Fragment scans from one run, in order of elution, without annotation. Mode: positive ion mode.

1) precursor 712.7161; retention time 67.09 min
695.7610 -- 269
694.9080 -- 875
693.9200 -- 709
676.9810 -- 102
656.7518 -- 589
655.8025 -- 278
654.8878 -- 999
653.8895 -- 663
652.7916 -- 100
629.8773 -- 118
611.9102 -- 158
581.8850 -- 693
580.8335 -- 487
413.5016 -- 100

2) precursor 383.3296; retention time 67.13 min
366.4322 -- 208
365.4424 -- 999
364.3962 -- 41
348.3975 -- 87
341.3400 -- 39
327.3210 -- 142
323.3847 -- 84
299.2968 -- 58
253.2729 -- 61
247.2843 -- 113
213.2670 -- 62
199.1691 -- 74
197.2136 -- 43
157.1432 -- 187

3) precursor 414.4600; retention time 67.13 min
414.4568 -- 240
370.4320 -- 11
369.4278 -- 38
302.3319 -- 272
301.3288 -- 999
300.3255 -- 374
286.3376 -- 77
285.3340 -- 339
284.3245 -- 188
283.3184 -- 639
282.3150 -- 246
269.3026 -- 15
114.1276 -- 13
100.1120 -- 17

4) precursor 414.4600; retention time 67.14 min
395.6551 -- 373
368.6641 -- 664
367.6700 -- 999
303.7477 -- 67
303.1074 -- 309
287.3082 -- 172
270.3267 -- 106

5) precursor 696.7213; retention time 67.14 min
696.7228 -- 448
679.7159 -- 138
678.7118 -- 132
650.6801 -- 53
496.5082 -- 53
483.4959 -- 77
482.4920 -- 123
469.4799 -- 540
468.4768 -- 999
423.4751 -- 70
422.4708 -- 124
355.3797 -- 98
353.3965 -- 98
352.3928 -- 272

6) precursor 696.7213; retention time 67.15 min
679.9404 -- 876
678.9575 -- 999
662.9901 -- 48
650.9409 -- 56
641.7438 -- 102
580.8431 -- 71
566.8387 -- 67
483.6909 -- 55
482.7029 -- 119
469.6740 -- 357
468.6831 -- 952
438.6588 -- 109
436.6951 -- 52
422.6873 -- 140

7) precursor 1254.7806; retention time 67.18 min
1238.4121 -- 279
1237.6466 -- 293
1083.1088 -- 304
1082.1691 -- 290
1004.9230 -- 999
770.3455 -- 244
769.3346 -- 494
694.7736 -- 265
692.7782 -- 330
691.6418 -- 266
666.7285 -- 276
651.8064 -- 222
561.4936 -- 329
325.3115 -- 382

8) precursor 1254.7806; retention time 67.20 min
1237.4967 -- 347
1236.4656 -- 395
1081.8329 -- 703
1003.9308 -- 999
925.8048 -- 470
769.1697 -- 430
694.7220 -- 460
691.6381 -- 341
665.7621 -- 423
587.6804 -- 414
561.5002 -- 352
533.5588 -- 378
457.4771 -- 515
325.2884 -- 515

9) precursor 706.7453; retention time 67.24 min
706.7455 -- 448
688.6912 -- 34
398.3986 -- 28
385.2364 -- 43
356.3866 -- 28
184.0730 -- 999
137.1327 -- 16
125.0000 -- 16
123.1165 -- 29
121.1007 -- 20
111.1166 -- 30
109.1013 -- 36
97.1008 -- 34
95.0854 -- 42

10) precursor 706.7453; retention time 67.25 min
689.9268 -- 360
688.9691 -- 999
687.9788 -- 363
672.0210 -- 39
671.0896 -- 70
660.9823 -- 35
650.8790 -- 57
648.9492 -- 241
646.8694 -- 44
645.9799 -- 32
594.6102 -- 44
580.6380 -- 56
356.6578 -- 36
184.1231 -- 172

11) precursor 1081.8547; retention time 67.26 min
1065.1862 -- 207
1064.2760 -- 999
1063.3422 -- 696
1050.3174 -- 438
1046.2883 -- 197
1022.2504 -- 219
969.1616 -- 210
781.7245 -- 335
742.8414 -- 197
604.7360 -- 299
541.6948 -- 260
540.7906 -- 264
520.5055 -- 259
504.5595 -- 327

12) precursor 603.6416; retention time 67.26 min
586.9402 -- 63
585.8433 -- 999
584.9556 -- 106
567.8576 -- 86
561.9020 -- 74
547.8345 -- 49
545.7579 -- 67
543.8143 -- 47
529.8171 -- 168
519.8204 -- 61
505.8200 -- 44
477.7380 -- 90
449.6701 -- 37
393.6696 -- 41

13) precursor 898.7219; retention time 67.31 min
881.8759 -- 79
881.0542 -- 443
880.0343 -- 332
863.1116 -- 49
840.9232 -- 90
840.0917 -- 72
838.0911 -- 50
786.0123 -- 53
713.9305 -- 132
643.6290 -- 47
634.7169 -- 77
616.6871 -- 276
615.6704 -- 164
184.0976 -- 999

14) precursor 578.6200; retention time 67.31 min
561.8596 -- 288
560.8547 -- 999
559.8661 -- 485
543.8291 -- 72
542.8805 -- 54
541.8932 -- 53
535.7970 -- 62
522.8026 -- 56
521.7423 -- 94
520.7791 -- 85
519.8090 -- 71
518.7797 -- 54
503.7646 -- 45
480.7613 -- 411

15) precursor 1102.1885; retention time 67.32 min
1034.8438 -- 20
578.6143 -- 33
564.6044 -- 135
552.6060 -- 999
550.5905 -- 975
538.5898 -- 107
517.3762 -- 29
515.4120 -- 29
501.3842 -- 45
473.3470 -- 29
464.3575 -- 21
296.3311 -- 45
211.7975 -- 20
125.9012 -- 25

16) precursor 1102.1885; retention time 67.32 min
1084.3925 -- 26
578.8543 -- 20
564.8165 -- 109
554.5023 -- 14
553.4554 -- 68
552.8108 -- 928
551.7688 -- 63
550.8082 -- 999
538.8045 -- 118
524.8331 -- 19
517.5489 -- 20
515.6129 -- 16

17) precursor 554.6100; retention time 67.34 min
537.0131 -- 46
535.9437 -- 999

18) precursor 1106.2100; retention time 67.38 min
554.6134 -- 472
553.6100 -- 999
552.6067 -- 480
536.5959 -- 12
297.3338 -- 25
296.3307 -- 36

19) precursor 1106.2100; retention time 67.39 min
555.6040 -- 25
554.7876 -- 506
553.8180 -- 999
552.8571 -- 530

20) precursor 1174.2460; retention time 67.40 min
1102.8097 -- 34
1084.0950 -- 42
960.7238 -- 38
622.6927 -- 785
596.8449 -- 34
563.3962 -- 100
552.6061 -- 999
490.4893 -- 35
376.4351 -- 36
356.3819 -- 51
323.3304 -- 572
267.2678 -- 559
175.9948 -- 34
106.9112 -- 45

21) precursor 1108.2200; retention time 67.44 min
755.1370 -- 14
630.5052 -- 12
556.6192 -- 141
555.6164 -- 655
554.6133 -- 999
553.6099 -- 643
552.6078 -- 148
550.8993 -- 13
426.4224 -- 12
317.6707 -- 13
298.3360 -- 26
297.3339 -- 51
296.3296 -- 21
168.8233 -- 13

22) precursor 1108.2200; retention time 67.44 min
556.7820 -- 180
555.7849 -- 663
554.8059 -- 999
553.8154 -- 635
552.8684 -- 158

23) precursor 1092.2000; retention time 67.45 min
554.6133 -- 483
553.6099 -- 999
552.6066 -- 516
540.5974 -- 428
539.5941 -- 991
538.5909 -- 528
535.5986 -- 12
533.3564 -- 14
532.3517 -- 19
521.5800 -- 14
297.3339 -- 40
296.3305 -- 59
283.3181 -- 13
282.3154 -- 22

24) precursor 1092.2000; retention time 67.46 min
555.7620 -- 11
554.8104 -- 291
553.8269 -- 999
552.8446 -- 684
541.4183 -- 17
540.7867 -- 265
539.8206 -- 960
538.8352 -- 668
533.5947 -- 10
532.6055 -- 11

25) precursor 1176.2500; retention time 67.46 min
624.6960 -- 516
623.6912 -- 999
622.6879 -- 497
612.2987 -- 54
554.6129 -- 247
553.6108 -- 619
552.6049 -- 489
423.1336 -- 56
324.3334 -- 231
323.3299 -- 288
286.7321 -- 59
268.2715 -- 243
267.2675 -- 463
189.8082 -- 64

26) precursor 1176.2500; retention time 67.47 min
625.6757 -- 18
624.8596 -- 746
623.8863 -- 999
622.8696 -- 444
554.8995 -- 62
553.7751 -- 148
552.8275 -- 142
267.2972 -- 20

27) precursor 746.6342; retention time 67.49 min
729.9644 -- 21
729.0219 -- 111
728.0641 -- 40
686.9816 -- 17
605.7919 -- 102
553.6816 -- 36
552.8273 -- 999
184.1623 -- 47

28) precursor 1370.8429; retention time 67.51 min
1354.8523 -- 418
1353.5371 -- 999
1338.3047 -- 282
1116.2098 -- 278
1076.1052 -- 282
860.8519 -- 276
811.2208 -- 360
801.2958 -- 274
794.9573 -- 331
739.6103 -- 480
738.8104 -- 357
732.5887 -- 315
553.9148 -- 325
549.4423 -- 391

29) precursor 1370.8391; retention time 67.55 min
1340.2925 -- 281
1335.5697 -- 999
1334.4703 -- 302
1323.2498 -- 351
1312.2562 -- 231
1254.5763 -- 304
1158.1375 -- 302
1108.9242 -- 337
1032.3063 -- 320
819.3671 -- 658
795.6948 -- 434
770.8625 -- 416
552.9487 -- 322
535.6798 -- 283

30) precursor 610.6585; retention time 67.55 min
592.6314 -- 255
591.6704 -- 143
582.6411 -- 165
581.6397 -- 141
400.9812 -- 134
356.0692 -- 108
355.0692 -- 999
299.0609 -- 258
296.3324 -- 116
285.0090 -- 442
281.0508 -- 120
239.0947 -- 214
221.0836 -- 256
149.0448 -- 247

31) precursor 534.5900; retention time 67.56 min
519.5914 -- 134
517.9003 -- 76
507.1554 -- 124
491.1187 -- 69
353.7859 -- 153
352.7656 -- 126
325.7494 -- 233
324.6859 -- 412
298.9702 -- 180
298.2929 -- 651
294.9239 -- 84
283.9452 -- 522
282.7042 -- 999
281.9214 -- 119

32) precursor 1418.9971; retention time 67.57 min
1401.8737 -- 593
1401.1738 -- 999
1383.4851 -- 450
1259.0548 -- 369
1154.9508 -- 448
1120.4175 -- 318
1080.2900 -- 458
867.1912 -- 503
866.2612 -- 825
844.8728 -- 842
826.7909 -- 365
816.0054 -- 440
665.7657 -- 383
547.8615 -- 473

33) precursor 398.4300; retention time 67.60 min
398.4348 -- 126
328.3568 -- 999
310.3466 -- 31
300.3255 -- 808
282.3152 -- 43

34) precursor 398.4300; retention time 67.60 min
352.7402 -- 28
330.0489 -- 46
329.1196 -- 999
301.1737 -- 927

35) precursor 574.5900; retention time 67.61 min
553.3757 -- 331
514.0329 -- 999
293.3098 -- 616

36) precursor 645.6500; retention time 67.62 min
627.8749 -- 999
626.9779 -- 71
609.8608 -- 129
589.8252 -- 70
587.8297 -- 48
575.7123 -- 66
561.7266 -- 134
547.7132 -- 76
543.7075 -- 53
533.7679 -- 57
519.7053 -- 123
505.6606 -- 118
491.6605 -- 89
365.4469 -- 61

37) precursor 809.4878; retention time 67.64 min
792.7886 -- 999
792.1101 -- 819
791.0035 -- 204
753.8739 -- 174
753.2181 -- 56
750.8751 -- 196
749.7432 -- 222
684.8470 -- 111
436.7287 -- 54
434.5213 -- 182
418.6766 -- 65
347.6719 -- 73
340.9971 -- 63
340.1441 -- 643

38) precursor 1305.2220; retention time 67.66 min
1287.4651 -- 629
1277.3757 -- 272
1273.5483 -- 272
1059.5378 -- 274
754.1661 -- 294
753.0856 -- 699
752.2339 -- 306
744.8995 -- 346
705.7039 -- 598
702.6901 -- 403
676.9309 -- 238
668.8260 -- 302
604.8157 -- 999
552.8987 -- 488

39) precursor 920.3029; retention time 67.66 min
737.6364 -- 51
369.1201 -- 101
355.0684 -- 145
313.1133 -- 66
299.0609 -- 532
295.1023 -- 301
281.0504 -- 297
239.0942 -- 634
227.0214 -- 62
225.0423 -- 953
221.0837 -- 999
167.0550 -- 215
149.0445 -- 595
146.9813 -- 75

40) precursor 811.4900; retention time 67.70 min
794.5159 -- 880
793.0934 -- 228
755.8634 -- 95
754.0129 -- 71
752.9565 -- 96
437.6579 -- 995
436.7811 -- 740
435.6781 -- 999
419.6927 -- 519
418.8662 -- 215
417.6849 -- 467
342.1987 -- 152
341.2383 -- 125
340.2028 -- 158

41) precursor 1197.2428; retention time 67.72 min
1179.4669 -- 999
1165.3740 -- 304
1137.4845 -- 135
859.0316 -- 196
636.7550 -- 423
635.7947 -- 230
622.7650 -- 146
612.7411 -- 139
610.6776 -- 193
609.8401 -- 170
605.7589 -- 125
594.7310 -- 272
593.8219 -- 240
584.5757 -- 119

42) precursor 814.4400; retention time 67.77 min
797.9355 -- 698
797.0273 -- 865
796.0520 -- 999
751.9435 -- 104
697.0312 -- 99
629.7768 -- 304
573.7413 -- 144
547.7943 -- 89
543.6562 -- 268
521.6686 -- 377
519.6949 -- 202
364.4186 -- 310
185.0026 -- 103
184.1379 -- 791

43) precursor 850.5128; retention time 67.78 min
834.1591 -- 167
833.1034 -- 999
832.0535 -- 578
818.8577 -- 123
815.9590 -- 145
794.9706 -- 664
793.9840 -- 424
791.8727 -- 267
790.9438 -- 232
751.9565 -- 207
576.7811 -- 769
552.8071 -- 128
551.8331 -- 257
550.8755 -- 360

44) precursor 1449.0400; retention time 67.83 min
1431.8151 -- 665
1431.0958 -- 714
1388.0172 -- 541
1192.8569 -- 484
900.8834 -- 707
875.9000 -- 618
873.7926 -- 999
872.8269 -- 921
860.8774 -- 444
857.0441 -- 433
854.7220 -- 657
850.7792 -- 540
577.1050 -- 474
575.8727 -- 421

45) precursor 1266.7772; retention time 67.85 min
1250.5500 -- 491
1249.5831 -- 999
1124.0795 -- 346
1095.0463 -- 475
796.8416 -- 354
713.9465 -- 344
691.6232 -- 386
665.7518 -- 449
664.6536 -- 335
639.6914 -- 392
638.7408 -- 350
636.4683 -- 424
548.6779 -- 365
429.5119 -- 342

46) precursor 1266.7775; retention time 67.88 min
1249.6550 -- 640
1248.6213 -- 656
1093.9279 -- 633
1015.8923 -- 487
795.7415 -- 638
677.7657 -- 431
664.8223 -- 554
663.8656 -- 999
661.6399 -- 423
561.5696 -- 459
533.5777 -- 427
483.4844 -- 509
455.5064 -- 434
429.4092 -- 491

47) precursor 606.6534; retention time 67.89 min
589.8558 -- 186
588.8664 -- 999
587.9232 -- 173
578.8778 -- 422
574.9338 -- 92
556.8344 -- 106
548.8021 -- 278
547.8461 -- 94
546.8930 -- 64

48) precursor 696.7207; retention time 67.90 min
679.9133 -- 139
678.9332 -- 999
678.0291 -- 125
662.9570 -- 97
661.8985 -- 63
660.9464 -- 40
641.8154 -- 46
640.7621 -- 74
639.8176 -- 34
634.0139 -- 30
596.9771 -- 34
595.9127 -- 57
454.6629 -- 178
408.6678 -- 118

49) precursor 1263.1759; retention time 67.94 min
1245.8352 -- 837
1245.0668 -- 994
1203.5034 -- 780
1077.6349 -- 440
710.9786 -- 539
701.8413 -- 413
675.6716 -- 412
662.8771 -- 593
660.7186 -- 477
659.6398 -- 437
635.2184 -- 439
632.6200 -- 435
603.7385 -- 999
552.7771 -- 481

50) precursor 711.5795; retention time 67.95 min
711.5875 -- 40
655.5203 -- 311
599.4579 -- 999
580.6387 -- 24
543.3953 -- 121

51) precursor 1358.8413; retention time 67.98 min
1187.1805 -- 528
1108.9611 -- 602
666.5997 -- 323
637.5737 -- 470
562.6749 -- 485
561.6074 -- 294
533.5522 -- 390
498.4865 -- 265
483.6530 -- 304
430.4922 -- 470
429.4124 -- 591
367.4009 -- 394
326.2805 -- 352
325.2380 -- 999

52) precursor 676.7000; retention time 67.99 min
660.8038 -- 35
659.8683 -- 999
658.9286 -- 764
657.9015 -- 120
648.9120 -- 115
647.0189 -- 31
644.9476 -- 60
641.8557 -- 130
640.9458 -- 39
620.8624 -- 83
618.8917 -- 33
616.8612 -- 29
321.3990 -- 45
293.3465 -- 59

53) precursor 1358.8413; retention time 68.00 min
1186.0378 -- 484
1108.0238 -- 763
1030.1101 -- 853
807.0724 -- 522
797.8149 -- 473
795.7402 -- 500
772.8793 -- 576
769.7743 -- 501
665.7505 -- 523
533.6024 -- 635
483.3452 -- 528
429.3553 -- 655
353.3306 -- 710
325.1770 -- 999

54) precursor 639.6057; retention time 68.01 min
622.8937 -- 274
622.0065 -- 57
243.3008 -- 42
219.2277 -- 71
202.2221 -- 207
201.2335 -- 999
174.2097 -- 46
173.2221 -- 290
158.1114 -- 72

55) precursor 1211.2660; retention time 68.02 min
1195.2279 -- 417
1194.3888 -- 999
1180.2593 -- 463
1154.3260 -- 273
1152.3981 -- 388
1150.1863 -- 230
679.8501 -- 332
660.9773 -- 386
653.6188 -- 393
651.6904 -- 306
625.6941 -- 536
609.7161 -- 652
607.9429 -- 258
552.8008 -- 328

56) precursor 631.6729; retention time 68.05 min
614.8050 -- 99
613.8534 -- 999
613.2416 -- 62
599.9279 -- 211
595.8143 -- 82
575.7872 -- 64
573.6581 -- 49
557.7906 -- 34
519.7286 -- 53
518.6883 -- 74
463.6546 -- 36
365.1194 -- 37
179.1971 -- 36
151.1832 -- 54

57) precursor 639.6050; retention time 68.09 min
622.7919 -- 90
621.8820 -- 391
620.9304 -- 165
593.9537 -- 44
219.2011 -- 100
201.8308 -- 157
201.1909 -- 999
145.1594 -- 60

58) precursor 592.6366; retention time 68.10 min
575.7708 -- 285
574.7821 -- 999
573.8647 -- 182
494.7885 -- 229

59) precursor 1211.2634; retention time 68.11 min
1193.4113 -- 999
1179.4572 -- 526
1151.3293 -- 232
872.9575 -- 188
847.2960 -- 191
650.7091 -- 458
626.7214 -- 306
624.7119 -- 547
623.7123 -- 922
622.7717 -- 346
608.5914 -- 288
605.7198 -- 212
598.7091 -- 365
582.4163 -- 301

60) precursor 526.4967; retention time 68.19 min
526.4971 -- 999
511.4706 -- 7

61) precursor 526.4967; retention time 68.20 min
511.7816 -- 988
507.9336 -- 999

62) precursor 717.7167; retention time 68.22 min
700.9194 -- 45
699.9065 -- 463
698.9357 -- 138
685.9193 -- 24
681.9229 -- 48
671.9723 -- 48
662.7708 -- 27
661.8291 -- 999
660.8412 -- 110
659.8755 -- 33
658.9323 -- 21
657.8304 -- 29
643.9467 -- 25
576.7411 -- 35

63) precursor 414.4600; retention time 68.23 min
414.4546 -- 53
358.3942 -- 999
357.3912 -- 381
356.3875 -- 29
340.3852 -- 22

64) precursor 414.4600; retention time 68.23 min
397.4068 -- 24
395.9770 -- 18
372.4258 -- 15
359.1512 -- 999
343.6717 -- 21
287.2542 -- 11

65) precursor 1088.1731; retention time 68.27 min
1071.2524 -- 27
1070.1730 -- 94
1046.0295 -- 22
1028.3699 -- 51
948.1500 -- 25
564.8708 -- 21
552.8568 -- 85
536.8144 -- 63
529.5820 -- 26
527.6698 -- 33
504.5502 -- 123
503.5909 -- 19
502.5363 -- 106
501.5544 -- 999

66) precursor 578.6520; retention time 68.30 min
560.6125 -- 999
324.3618 -- 569
322.3463 -- 277
296.3304 -- 252
294.3151 -- 585
268.2996 -- 201
95.0855 -- 192

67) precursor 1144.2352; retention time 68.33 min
1126.4088 -- 121
1112.2346 -- 48
1084.3643 -- 99
592.8365 -- 999
585.7701 -- 45
583.6130 -- 57
578.7310 -- 112
566.8367 -- 133
557.6203 -- 147
556.6472 -- 61
552.7715 -- 272
533.5439 -- 76
532.5463 -- 83
515.5604 -- 52

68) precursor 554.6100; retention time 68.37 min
554.6138 -- 999
536.6039 -- 65
535.6000 -- 243
301.3290 -- 47
300.3256 -- 43
298.3373 -- 48
297.3342 -- 457
296.3307 -- 352

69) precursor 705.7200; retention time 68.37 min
688.9874 -- 167
687.9726 -- 999
686.9612 -- 281
678.0555 -- 51
676.0013 -- 34
671.7972 -- 32
670.0090 -- 106
660.9161 -- 37
649.9373 -- 78
648.9104 -- 35
647.9597 -- 64
646.9491 -- 46
645.9313 -- 59
550.8984 -- 51

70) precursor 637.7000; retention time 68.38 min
620.8402 -- 162
619.9139 -- 999
618.9359 -- 183
609.9413 -- 44
607.9903 -- 73
605.7611 -- 39
602.9343 -- 37
602.1342 -- 21
591.9401 -- 32
590.9010 -- 29
581.6333 -- 157
577.6356 -- 17
380.6621 -- 18
356.6575 -- 24

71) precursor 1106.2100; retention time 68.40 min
554.6130 -- 458
553.6096 -- 999
552.6065 -- 492
297.3328 -- 28
296.3296 -- 29

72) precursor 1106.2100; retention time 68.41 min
555.4668 -- 18
554.7749 -- 503
553.7963 -- 999
552.8169 -- 500

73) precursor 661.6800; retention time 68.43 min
644.9171 -- 69
643.9100 -- 999
642.9139 -- 174
629.9468 -- 34
625.8888 -- 177
619.8645 -- 48
605.7791 -- 406
604.9321 -- 66
603.8518 -- 44
601.8220 -- 39
587.8304 -- 31
585.8914 -- 40
549.7640 -- 31
394.6697 -- 39

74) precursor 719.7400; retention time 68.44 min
703.0139 -- 96
701.9406 -- 500
700.9358 -- 289
692.0552 -- 24
687.9435 -- 25
683.9406 -- 67
663.8379 -- 521
662.8391 -- 999
661.8940 -- 148
660.8973 -- 27
659.9006 -- 42
645.8922 -- 23
578.6947 -- 100
525.7472 -- 25

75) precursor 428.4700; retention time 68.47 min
428.4727 -- 999
384.4462 -- 29
383.4427 -- 12
358.3942 -- 446
357.3911 -- 256
356.3889 -- 23
342.3997 -- 51
341.3936 -- 58
340.3842 -- 579
339.3809 -- 350
338.3775 -- 89
326.3669 -- 15
325.3655 -- 13
100.1118 -- 9

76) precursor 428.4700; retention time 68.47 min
411.3144 -- 58
399.3362 -- 49
384.6544 -- 888
383.4275 -- 459
360.4146 -- 58
359.2627 -- 277
343.1325 -- 97
342.4212 -- 999
295.2753 -- 46
269.3371 -- 116
258.8074 -- 39
198.2088 -- 69

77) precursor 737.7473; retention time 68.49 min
720.9105 -- 194
719.9742 -- 519
719.1033 -- 67
705.9746 -- 41
702.8993 -- 173
702.0863 -- 97
681.7922 -- 999
679.9495 -- 132
677.9089 -- 71
674.9896 -- 56
639.8547 -- 43
615.9718 -- 41
611.7866 -- 47
606.9000 -- 170

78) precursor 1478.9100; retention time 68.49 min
1310.5634 -- 84
1297.0591 -- 118
1296.6149 -- 78
1268.3885 -- 123
1076.0605 -- 59
630.5538 -- 74
604.5350 -- 139
603.5352 -- 189
602.5282 -- 142
601.5193 -- 91
575.5002 -- 98
274.9685 -- 999
256.9571 -- 88
106.9126 -- 61

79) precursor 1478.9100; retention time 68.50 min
904.8943 -- 333
903.8956 -- 408
878.8339 -- 354
877.7573 -- 884
876.8218 -- 459
875.7781 -- 999
850.8165 -- 171
849.8401 -- 436
629.7703 -- 207
604.8224 -- 152
603.7433 -- 316
602.8539 -- 194
601.8385 -- 282
575.7932 -- 177

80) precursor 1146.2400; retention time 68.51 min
1079.1768 -- 80
845.3701 -- 83
746.7533 -- 81
594.6568 -- 180
552.6085 -- 99
533.3568 -- 767
532.3528 -- 999
391.2797 -- 71
388.3972 -- 70
378.7236 -- 75
284.3186 -- 78
260.2824 -- 69
199.2568 -- 68
189.0291 -- 70

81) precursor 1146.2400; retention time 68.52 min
1128.4397 -- 173
1114.3391 -- 475
1086.3723 -- 82
622.9714 -- 89
594.8634 -- 937
585.7651 -- 116
580.9304 -- 100
566.8466 -- 142
561.6945 -- 179
559.7910 -- 102
552.8732 -- 486
543.7345 -- 116
533.5555 -- 999
532.5699 -- 962

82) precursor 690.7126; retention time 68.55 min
674.9973 -- 308
673.9449 -- 999
672.9272 -- 509
664.0621 -- 47
655.9534 -- 75
650.0416 -- 58
648.9437 -- 86
644.9301 -- 87
635.8254 -- 92
634.8271 -- 96
633.9146 -- 57
631.8194 -- 71
630.8383 -- 51
340.6838 -- 51

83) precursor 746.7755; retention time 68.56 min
730.0032 -- 58
729.0355 -- 761
728.3584 -- 93
715.0016 -- 32
710.9667 -- 52
700.8840 -- 35
690.6879 -- 33
688.9492 -- 45
686.9310 -- 58
605.7568 -- 460
553.7708 -- 45
552.8311 -- 999
550.8209 -- 29
184.2118 -- 143

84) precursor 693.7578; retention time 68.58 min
676.9680 -- 344
675.9554 -- 999
674.9442 -- 359
658.9177 -- 89
647.9178 -- 71
637.8393 -- 78
635.8336 -- 93
635.1123 -- 105
633.9871 -- 84
592.9766 -- 160
366.6655 -- 64
273.3246 -- 246
231.2876 -- 181
203.1762 -- 74

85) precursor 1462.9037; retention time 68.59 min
1445.7395 -- 327
1212.5100 -- 334
1135.1321 -- 629
887.9774 -- 541
872.9661 -- 407
637.7327 -- 408
573.4500 -- 305
534.6014 -- 444
533.5386 -- 961
483.3429 -- 516
457.4915 -- 591
430.3505 -- 314
429.4285 -- 696
325.3804 -- 999

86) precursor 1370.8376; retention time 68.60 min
1353.6669 -- 708
1352.4404 -- 999
1197.9772 -- 515
1120.1492 -- 761
977.5232 -- 572
809.9406 -- 782
767.8742 -- 944
766.8685 -- 687
663.6764 -- 525
561.6589 -- 628
559.6982 -- 488
533.5967 -- 682
339.3569 -- 537
325.3705 -- 556

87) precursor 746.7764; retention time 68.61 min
731.9613 -- 322
731.0092 -- 999
730.0793 -- 100
713.0670 -- 63
705.8286 -- 74
703.0806 -- 41
692.9850 -- 47
690.9399 -- 391
688.8907 -- 69
607.7832 -- 97
554.8250 -- 124
553.8236 -- 61
492.6597 -- 40
184.1461 -- 63

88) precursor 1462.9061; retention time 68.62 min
1445.7378 -- 405
1444.7900 -- 602
1289.9379 -- 360
1212.0529 -- 522
665.6889 -- 470
637.5740 -- 774
561.5948 -- 490
559.4721 -- 477
533.5613 -- 954
483.5516 -- 432
457.4448 -- 402
429.3213 -- 482
351.3849 -- 420
325.3243 -- 999

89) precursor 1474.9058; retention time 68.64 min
1276.6014 -- 315
1004.0835 -- 289
900.8041 -- 282
882.7968 -- 401
872.7937 -- 814
871.7853 -- 450
863.1730 -- 576
853.8131 -- 999
817.8894 -- 503
704.9552 -- 276
665.5890 -- 267
623.6931 -- 331
575.7103 -- 331
363.3418 -- 260

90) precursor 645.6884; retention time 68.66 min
628.8783 -- 69
627.8411 -- 999
626.8800 -- 101
613.9778 -- 40
609.8450 -- 91
603.8208 -- 88
589.7657 -- 39
587.6428 -- 133
575.8141 -- 41
561.8416 -- 77
533.7109 -- 45
519.6772 -- 54
477.6842 -- 55
165.1574 -- 40

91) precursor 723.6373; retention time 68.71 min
706.9446 -- 322
705.9631 -- 999
704.9988 -- 751
688.9474 -- 104
688.0028 -- 128
679.7501 -- 131
667.8373 -- 200
665.9249 -- 157
664.9271 -- 101
663.9768 -- 237
663.0588 -- 341
625.8752 -- 131
606.8914 -- 136
578.8506 -- 213

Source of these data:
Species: Homo sapiens
Acquired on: LTQ Orbitrap Velos
Time: 48 h
Treatment: icMERS-CoV infection
Material: primary human airway epithelial cells
Method: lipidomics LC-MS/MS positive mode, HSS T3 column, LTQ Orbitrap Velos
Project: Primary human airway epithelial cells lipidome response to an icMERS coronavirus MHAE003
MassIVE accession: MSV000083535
